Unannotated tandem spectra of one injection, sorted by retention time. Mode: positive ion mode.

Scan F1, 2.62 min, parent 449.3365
59.0618 (35), 88.1099 (2), 95.0819 (1), 149.0627 (1), 171.1460 (1), 189.1225 (1), 301.1351 (1), 361.1349 (1), 391.2129 (1), 391.3441 (2), 449.3392 (100)

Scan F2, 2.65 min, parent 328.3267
59.0636 (25), 88.1140 (4), 95.0867 (3), 98.9857 (3), 137.1315 (3), 216.0368 (3), 230.1004 (3), 270.2884 (3), 280.3028 (10), 280.3219 (3), 292.3016 (10), 293.2869 (3), 310.3097 (100), 310.3505 (6), 311.1575 (7), 311.2232 (4), 311.2908 (24), 328.3237 (62)

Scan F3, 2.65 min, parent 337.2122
59.0627 (100), 279.0846 (3), 279.0952 (7), 337.2113 (66)

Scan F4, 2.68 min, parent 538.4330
140.1437 (2), 184.0725 (47), 341.3061 (3), 390.3385 (2), 395.3148 (2), 397.3277 (3), 502.4581 (100), 520.3837 (5)

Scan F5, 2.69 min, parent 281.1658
84.0804 (2), 98.9749 (2), 121.0253 (4), 122.0283 (4), 123.0330 (4), 127.0872 (3), 149.0231 (60), 150.0259 (90), 151.0274 (100), 205.0888 (4), 206.0898 (8), 207.0911 (21), 239.1493 (2), 281.1651 (25)

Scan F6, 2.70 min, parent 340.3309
59.0630 (100), 84.0838 (3), 95.0817 (6), 102.0906 (4), 119.0836 (3), 121.0575 (3), 121.0979 (5), 123.1151 (9), 149.0952 (4), 239.1351 (7), 254.1523 (5), 265.2470 (5), 280.0813 (4), 281.1157 (6), 282.2853 (5), 322.3075 (4), 322.3460 (36), 323.2922 (31)

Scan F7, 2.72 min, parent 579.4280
301.1400 (100), 579.4271 (14)

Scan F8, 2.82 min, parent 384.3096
59.0636 (30), 88.1141 (24), 114.0891 (21), 254.2442 (12), 260.9048 (28), 280.2945 (25), 282.3150 (47), 288.9223 (13), 296.3342 (34), 300.2520 (30), 302.1446 (100), 302.1617 (28), 338.3406 (10), 349.3318 (28), 366.3059 (11), 366.3290 (25), 367.3073 (29), 367.3643 (16)

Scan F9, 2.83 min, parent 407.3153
59.0638 (3), 87.0570 (2), 97.0985 (2), 129.1031 (6), 149.0617 (3), 205.1913 (2), 215.1496 (2), 241.1648 (2), 243.1675 (5), 285.1886 (2), 297.2597 (4), 315.2601 (2), 347.1588 (2), 347.2245 (8), 347.2890 (16), 389.3091 (5), 389.3486 (3), 407.3182 (100)

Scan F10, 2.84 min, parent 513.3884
59.0636 (3), 71.0917 (3), 89.0607 (5), 133.0854 (3), 177.1147 (3), 221.1332 (3), 240.2326 (16), 265.1687 (8), 327.2121 (6), 379.1620 (12), 384.2381 (4), 395.2375 (3), 403.2014 (3), 453.2154 (13), 496.3727 (6), 504.8814 (37), 505.3620 (3), 513.3898 (100)

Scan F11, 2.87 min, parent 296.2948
121.0277 (3), 149.0228 (100), 205.0857 (17), 279.1571 (22), 296.2949 (10)

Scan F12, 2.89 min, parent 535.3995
256.2994 (92), 257.3028 (100), 526.8833 (7), 535.4002 (30)

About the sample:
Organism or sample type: Mus musculus
Sample: strain: C57BL/6; material: dorsal root ganglia; treatment: high-fat diet; time: 24 weeks of age
Title: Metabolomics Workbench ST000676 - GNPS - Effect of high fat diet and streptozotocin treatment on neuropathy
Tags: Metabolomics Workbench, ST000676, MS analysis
